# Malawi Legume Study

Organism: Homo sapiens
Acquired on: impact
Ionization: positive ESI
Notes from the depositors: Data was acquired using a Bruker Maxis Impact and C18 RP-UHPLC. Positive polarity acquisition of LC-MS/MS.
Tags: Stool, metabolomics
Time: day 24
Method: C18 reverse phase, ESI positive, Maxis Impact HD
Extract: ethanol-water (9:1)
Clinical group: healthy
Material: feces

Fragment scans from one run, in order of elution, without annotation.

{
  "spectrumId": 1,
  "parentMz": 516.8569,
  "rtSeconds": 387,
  "masses": [85.097,97.097,104.105,133.084,219.099,232.126,240.122,262.254,314.281,338.788,411.993,417.239,449.215,449.670,457.998,459.192,464.244,508.855],
  "heights": [54,52,100,59,75,89,59,80,55,75,46,70,75,68,48,46,63,68]
}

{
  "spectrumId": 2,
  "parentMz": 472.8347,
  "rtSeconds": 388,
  "masses": [99.042,108.088,113.131,133.086,169.914,176.120,184.087,215.022,265.162,300.098,306.121,336.179,373.218,422.850,424.184,454.365,470.835,471.299],
  "heights": [32,38,33,100,33,45,31,31,35,35,36,33,33,37,35,45,62,37]
}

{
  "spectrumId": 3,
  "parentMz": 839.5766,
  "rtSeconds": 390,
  "masses": [146.978,195.003,321.244,354.026,413.271,496.372,525.216,538.535,542.255,549.382,675.541,688.416,719.613,764.201,835.627,836.625,837.513,839.573],
  "heights": [5,6,6,5,6,6,5,9,5,6,7,8,5,6,12,6,6,100]
}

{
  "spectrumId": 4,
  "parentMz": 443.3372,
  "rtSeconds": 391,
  "masses": [119.083,136.072,155.013,161.097,165.097,179.060,204.179,216.992,283.268,340.150,365.189,401.237,410.291,411.363,423.370,440.337,441.379,443.336],
  "heights": [7,9,9,7,22,9,7,7,7,8,7,11,9,9,8,8,8,100]
}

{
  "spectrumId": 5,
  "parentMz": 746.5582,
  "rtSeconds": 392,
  "masses": [117.094,133.085,181.105,206.927,219.049,225.163,254.039,287.156,313.259,381.053,515.172,533.748,609.235,617.276,631.235,670.134,687.242,702.590],
  "heights": [72,72,74,54,80,65,76,85,72,74,59,65,57,100,57,59,72,65]
}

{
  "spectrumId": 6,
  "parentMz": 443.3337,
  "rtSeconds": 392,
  "masses": [93.941,98.985,154.941,155.005,165.091,185.000,188.902,193.176,249.013,292.962,299.025,300.250,376.855,385.251,399.059,421.053,441.237,443.334],
  "heights": [6,5,5,8,15,5,6,5,7,8,6,6,6,6,10,6,12,100]
}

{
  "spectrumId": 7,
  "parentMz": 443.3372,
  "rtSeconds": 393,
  "masses": [115.072,117.094,118.064,122.027,143.003,145.105,165.089,166.093,173.022,225.163,264.868,326.941,343.158,389.175,396.265,418.303,423.346,443.337],
  "heights": [5,5,6,6,4,5,10,8,5,4,6,5,5,5,5,6,7,100]
}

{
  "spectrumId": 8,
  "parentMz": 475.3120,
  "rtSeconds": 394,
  "masses": [123.056,143.899,150.901,155.099,158.891,166.089,175.133,188.110,221.145,306.279,313.279,373.116,373.209,390.306,430.086,431.015,473.323,475.312],
  "heights": [8,7,8,13,7,9,10,7,7,10,18,9,13,8,7,8,7,100]
}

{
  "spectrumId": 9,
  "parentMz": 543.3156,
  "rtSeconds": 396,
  "masses": [104.097,140.056,171.069,205.010,223.892,309.302,369.314,381.297,467.264,475.344,479.154,485.269,497.312,498.316,510.398,536.988,541.362,543.315],
  "heights": [6,6,6,7,9,7,6,6,7,11,6,6,12,9,7,10,8,100]
}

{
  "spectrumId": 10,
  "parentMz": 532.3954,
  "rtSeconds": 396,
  "masses": [144.104,191.105,192.890,213.024,216.985,278.915,279.099,295.147,297.982,335.158,339.284,365.036,370.653,447.192,474.275,501.113,529.344,532.390],
  "heights": [6,9,9,7,5,8,6,5,6,5,9,5,10,6,6,8,5,100]
}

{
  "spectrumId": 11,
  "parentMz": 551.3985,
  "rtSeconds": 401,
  "masses": [130.997,133.085,133.100,215.137,241.214,243.142,288.124,319.193,337.205,355.217,356.212,371.232,374.262,374.760,375.261,376.245,401.307,548.385],
  "heights": [8,9,8,9,8,8,8,11,10,10,9,8,100,27,16,8,8,8]
}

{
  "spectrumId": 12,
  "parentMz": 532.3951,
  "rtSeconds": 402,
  "masses": [179.974,191.999,272.044,301.022,313.095,337.182,337.214,350.185,362.325,365.754,387.229,393.229,432.278,467.238,502.509,528.635,530.256,532.392],
  "heights": [4,4,4,4,4,4,4,4,6,5,5,3,5,6,5,4,4,100]
}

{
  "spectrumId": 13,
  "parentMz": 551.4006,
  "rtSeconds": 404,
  "masses": [131.000,149.014,197.121,206.124,263.238,337.204,338.210,374.261,374.763,375.265,394.774],
  "heights": [6,6,6,5,4,24,5,100,50,8,4]
}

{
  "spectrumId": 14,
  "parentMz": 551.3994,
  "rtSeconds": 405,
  "masses": [131.002,197.116,206.122,243.140,319.199,337.207,338.210,355.223,374.259,374.763,375.262,551.399],
  "heights": [7,6,11,4,5,12,6,4,100,42,10,5]
}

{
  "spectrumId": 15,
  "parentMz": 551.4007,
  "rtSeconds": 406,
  "masses": [81.074,133.099,135.120,149.012,197.115,205.065,337.205,338.213,341.262,342.304,374.263,374.759,375.269,375.778,376.174,393.228,411.026,520.301],
  "heights": [9,8,8,10,15,8,16,11,8,12,100,42,16,11,8,10,8,13]
}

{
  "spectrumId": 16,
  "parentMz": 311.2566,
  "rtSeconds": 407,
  "masses": [105.935,123.081,143.835,157.105,176.041,179.066,225.027,231.870,249.731,253.136,266.196,311.257],
  "heights": [10,5,6,6,9,5,6,7,7,5,6,100]
}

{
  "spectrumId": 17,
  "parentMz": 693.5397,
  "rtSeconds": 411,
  "masses": [137.056,278.285,280.308,318.071,326.304,410.890,449.222,526.188,534.525,535.513,546.917,549.497,550.513,552.450,552.539,553.530,580.153,691.432],
  "heights": [7,6,6,8,18,6,8,6,7,9,6,6,18,6,100,22,6,7]
}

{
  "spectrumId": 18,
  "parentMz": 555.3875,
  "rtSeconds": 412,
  "masses": [142.947,153.057,155.017,204.063,204.136,234.180,239.233,242.292,244.171,286.873,311.252,333.213,349.122,368.308,393.694,484.707,552.368,552.407],
  "heights": [56,48,100,48,50,48,48,71,54,54,50,50,62,67,52,54,92,60]
}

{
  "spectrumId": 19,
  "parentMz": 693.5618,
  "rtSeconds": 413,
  "masses": [185.072,268.260,284.300,326.313,534.529,550.417,550.514,551.509,551.553,552.409,552.543,553.538,554.543,592.251,651.313,691.475,691.547,693.555],
  "heights": [9,7,9,14,12,8,12,7,7,9,100,47,15,7,8,17,8,40]
}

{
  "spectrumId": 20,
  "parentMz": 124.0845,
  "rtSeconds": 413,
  "masses": [84.949,108.048,124.088],
  "heights": [3,4,100]
}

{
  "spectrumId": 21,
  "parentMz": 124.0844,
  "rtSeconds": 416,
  "masses": [84.958,124.087],
  "heights": [3,100]
}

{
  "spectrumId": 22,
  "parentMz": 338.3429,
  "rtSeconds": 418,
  "masses": [76.038,85.065,93.071,109.109,136.076,143.035,147.078,147.123,180.173,184.075,229.026,273.069,279.251,292.007,296.950,312.226,321.308,338.344],
  "heights": [19,15,17,19,17,22,15,20,20,33,15,15,20,17,14,20,26,100]
}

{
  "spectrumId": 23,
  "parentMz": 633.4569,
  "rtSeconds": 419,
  "masses": [79.055,264.265,328.880,335.129,337.102,361.216,417.254,452.222,479.887,522.395,544.509,569.156,571.278,588.823,612.603,620.464,631.905,633.453],
  "heights": [8,8,10,11,6,7,7,9,8,8,9,7,6,7,7,8,7,100]
}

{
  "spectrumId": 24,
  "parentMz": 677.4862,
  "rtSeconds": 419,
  "masses": [136.070,139.118,173.023,184.047,184.075,238.992,256.270,317.064,437.202,481.079,536.541,538.459,538.525,539.540,670.595,675.223,675.537,677.483],
  "heights": [9,11,19,16,100,11,12,21,11,10,10,11,50,12,12,9,25,62]
}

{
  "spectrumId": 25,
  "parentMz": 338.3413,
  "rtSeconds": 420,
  "masses": [83.086,97.100,98.111,99.079,111.081,114.088,139.110,151.015,181.197,222.110,227.979,251.212,261.044,277.145,299.985,321.312,322.318,329.277],
  "heights": [43,100,70,57,48,86,43,45,57,48,57,54,63,46,70,71,54,46]
}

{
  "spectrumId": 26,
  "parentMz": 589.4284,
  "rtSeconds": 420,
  "masses": [104.108,164.074,235.243,264.268,285.995,299.140,300.766,303.171,313.231,343.166,345.184,397.861,443.209,509.312,579.304,586.420,587.275,589.430],
  "heights": [7,5,5,5,4,5,5,6,6,18,7,4,4,4,5,4,6,100]
}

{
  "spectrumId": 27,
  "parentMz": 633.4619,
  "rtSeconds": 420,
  "masses": [151.151,224.050,229.076,244.087,270.126,294.118,315.258,337.101,347.111,494.495,513.262,567.270,591.351,609.864,630.635,630.732,631.554,633.454],
  "heights": [8,6,6,6,7,12,7,6,6,14,6,6,6,8,7,6,9,100]
}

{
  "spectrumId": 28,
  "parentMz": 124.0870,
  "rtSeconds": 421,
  "masses": [83.059,124.087],
  "heights": [4,100]
}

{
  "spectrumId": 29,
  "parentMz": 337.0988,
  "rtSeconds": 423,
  "masses": [83.008,83.085,121.101,134.090,142.122,175.986,180.160,221.913,233.078,275.199,282.279,321.319,331.214,334.967,335.259],
  "heights": [90,84,87,100,68,97,87,81,74,84,74,81,94,74,68]
}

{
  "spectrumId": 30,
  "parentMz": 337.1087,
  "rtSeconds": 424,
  "masses": [174.914,184.074,236.132,300.144,303.116,337.107],
  "heights": [6,4,4,9,6,100]
}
